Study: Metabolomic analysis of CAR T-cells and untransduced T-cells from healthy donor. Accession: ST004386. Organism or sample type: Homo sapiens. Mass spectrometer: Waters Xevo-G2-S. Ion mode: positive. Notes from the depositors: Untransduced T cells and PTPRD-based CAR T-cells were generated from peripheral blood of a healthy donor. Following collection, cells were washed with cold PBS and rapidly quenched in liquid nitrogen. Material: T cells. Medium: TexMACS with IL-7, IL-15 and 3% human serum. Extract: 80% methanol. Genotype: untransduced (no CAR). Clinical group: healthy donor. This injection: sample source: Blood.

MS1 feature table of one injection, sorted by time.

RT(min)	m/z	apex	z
16.17	591.399	1.1e6	1
16.17	553.440	4.0e5	-
16.17	851.546	3.3e5	1
16.17	599.504	2.9e5	-
16.17	830.615	2.7e5	1
16.19	879.602	1.0e6	1
16.19	895.576	3.2e5	1
16.19	451.294	3.0e5	2
16.21	619.454	5.1e6	1
16.21	614.498	1.7e6	1
16.21	635.429	1.1e6	1
16.21	642.530	7.8e5	1
16.21	923.632	7.8e5	1
16.21	473.310	4.0e5	2
16.21	597.470	3.7e5	-
16.21	939.607	2.7e5	1
16.23	663.484	4.1e6	1
16.23	658.528	1.5e6	1
16.23	429.353	1.0e6	1
16.23	679.459	1.0e6	1
16.23	686.559	6.5e5	1
16.23	967.661	5.7e5	1
16.23	495.325	4.3e5	2
16.23	641.500	3.0e5	-
16.23	194.130	2.6e5	1
16.24	707.514	2.9e6	1
16.24	702.558	1.2e6	1
16.24	723.489	8.0e5	1
16.24	730.590	4.7e5	1
16.24	517.340	4.3e5	2
16.24	1011.692	4.1e5	1
16.26	254.268	1.4e6	1
16.26	496.380	1.4e6	1
16.26	767.519	5.8e5	1
16.26	518.363	5.7e5	1
16.26	539.355	3.4e5	2
16.26	1055.722	2.7e5	1
16.28	751.544	2.0e6	1
16.28	473.383	9.7e5	1
16.28	746.588	9.2e5	1
16.28	774.619	3.0e5	1
16.28	522.398	2.9e5	-
16.29	795.573	1.3e6	1
16.29	839.604	8.1e5	1
16.29	790.618	6.3e5	1
16.29	811.548	4.4e5	1
16.29	834.648	4.3e5	1
16.29	855.578	3.0e5	1
16.31	517.413	8.0e5	1
16.31	883.634	4.8e5	1
16.31	512.458	3.4e5	1
16.31	431.296	3.2e5	2
16.31	453.311	3.2e5	2
16.31	480.347	2.7e5	-
16.31	499.402	2.6e5	-
16.33	561.443	8.8e5	1
16.33	556.487	3.6e5	-
16.33	927.663	2.7e5	1
16.36	605.473	7.0e5	1
16.36	600.518	3.5e5	1
16.36	541.413	3.1e5	-
16.36	242.267	2.9e5	1
16.38	649.502	5.8e5	1
16.38	530.367	3.7e5	-
16.38	644.547	3.3e5	1
16.38	551.400	3.0e5	1
16.40	693.532	4.7e5	1
16.40	585.444	2.9e5	-
16.40	688.577	2.7e5	-
16.41	737.561	3.9e5	1
16.41	595.429	3.3e5	1
16.41	629.473	3.1e5	-
16.43	398.264	6.8e5	1
16.43	639.459	3.3e5	1
16.43	471.332	3.2e5	-
16.43	673.504	2.8e5	-
16.45	515.362	3.5e5	-
16.45	683.488	2.8e5	1
16.47	559.391	4.8e5	-
16.48	522.398	5.2e5	1
16.48	603.422	4.6e5	1
16.53	385.324	1.1e6	1
16.53	376.349	3.0e5	-
16.53	408.400	2.8e5	1
16.56	429.354	2.0e6	1
16.56	452.430	3.0e5	1
16.58	427.280	6.1e5	1
16.60	280.286	9.9e5	1
16.60	640.640	3.5e5	1
16.61	474.387	4.4e5	1
16.63	297.264	4.9e5	1
16.63	573.408	3.1e5	-
16.65	376.349	1.0e6	1
16.65	336.353	7.4e5	1
16.65	540.487	2.6e5	1
16.68	439.339	4.4e5	1
16.68	438.332	3.4e5	-
16.70	341.294	1.2e6	1
16.70	413.319	3.7e5	1
16.72	501.381	3.8e5	1
16.72	457.351	3.4e5	1
16.72	545.411	3.2e5	1
16.73	584.508	2.7e5	-
16.75	385.323	1.8e6	1
16.75	374.333	9.8e5	1
16.75	408.399	3.5e5	1
16.75	363.339	2.8e5	-
16.77	522.640	6.9e5	1
16.77	352.349	6.3e5	1
16.77	268.285	3.8e5	1
16.77	371.192	3.1e5	1
16.79	429.353	2.4e6	1
16.79	452.428	3.9e5	1
16.82	473.383	2.3e6	1
16.82	468.428	4.9e5	-
16.82	496.457	4.4e5	1
16.82	427.279	2.7e5	-
16.84	517.413	2.0e6	1
16.84	512.457	7.8e5	1
16.84	540.487	4.2e5	1
16.84	532.432	3.8e5	-
16.84	533.388	3.1e5	-
16.85	561.443	1.7e6	1
16.85	707.455	1.1e6	1
16.85	556.488	8.0e5	1
16.85	584.515	3.5e5	1
16.85	577.419	3.3e5	1
16.85	723.430	2.9e5	1
16.87	605.473	1.5e6	1
16.87	600.518	7.7e5	1
16.87	628.545	2.7e5	1
16.89	649.502	1.2e6	1
16.89	644.548	6.8e5	1
16.89	665.485	3.7e5	-
16.91	693.532	9.7e5	1
16.91	737.562	8.2e5	1
16.91	688.577	5.3e5	1
16.91	732.608	4.5e5	1
16.91	311.280	3.5e5	1
16.91	709.513	3.3e5	1
16.91	753.546	2.9e5	1
16.92	781.591	6.7e5	1
16.92	825.621	4.7e5	1
16.92	776.638	4.0e5	1
16.92	820.667	3.1e5	1
16.94	659.341	1.2e6	1
16.94	637.357	9.6e5	1
16.94	869.651	3.9e5	1
16.94	913.680	3.1e5	1
16.94	468.335	3.0e5	2
16.94	446.321	2.8e5	2
16.94	864.695	2.6e5	1
16.96	512.364	3.2e5	2
16.96	490.351	3.2e5	2
16.96	534.381	3.0e5	2
16.97	355.310	1.3e6	1
16.99	370.361	2.7e5	1
17.01	399.340	2.2e6	1
17.01	550.674	1.0e6	1
17.01	422.416	5.9e5	1
17.01	666.696	4.2e5	1
17.01	731.513	3.2e5	1
17.03	256.284	6.4e6	1
17.03	427.337	7.8e5	1
17.03	775.543	4.6e5	1
17.04	443.370	3.4e6	1
17.04	466.445	5.3e5	1
17.04	863.603	5.2e5	1
17.04	819.573	4.8e5	1
17.04	438.414	3.6e5	1
17.06	487.400	2.6e6	1
17.06	471.367	9.1e5	1
17.06	482.444	6.5e5	1
17.06	907.634	4.6e5	1
17.06	951.663	3.8e5	1
17.08	515.397	1.0e6	1
17.08	526.474	7.9e5	1
17.08	510.474	6.0e5	1
17.08	547.405	2.7e5	1
17.09	531.430	1.9e6	1
17.09	559.427	8.6e5	1
17.09	603.457	8.0e5	1
17.09	570.504	7.4e5	1
17.09	554.498	5.7e5	1
17.09	642.552	4.4e5	1
17.09	591.435	3.1e5	1
17.11	647.488	9.9e5	1
17.11	614.534	6.7e5	-
17.11	481.351	4.3e5	1
17.13	735.547	8.5e5	1
17.13	691.517	8.5e5	1
17.13	779.576	6.8e5	1
17.13	730.603	5.1e5	-
17.13	702.594	4.7e5	-
17.13	774.632	4.1e5	-
17.15	823.606	4.7e5	1
17.15	686.582	3.3e5	1
17.15	867.637	3.2e5	1
17.18	575.460	1.6e6	1
17.18	383.307	3.5e5	1
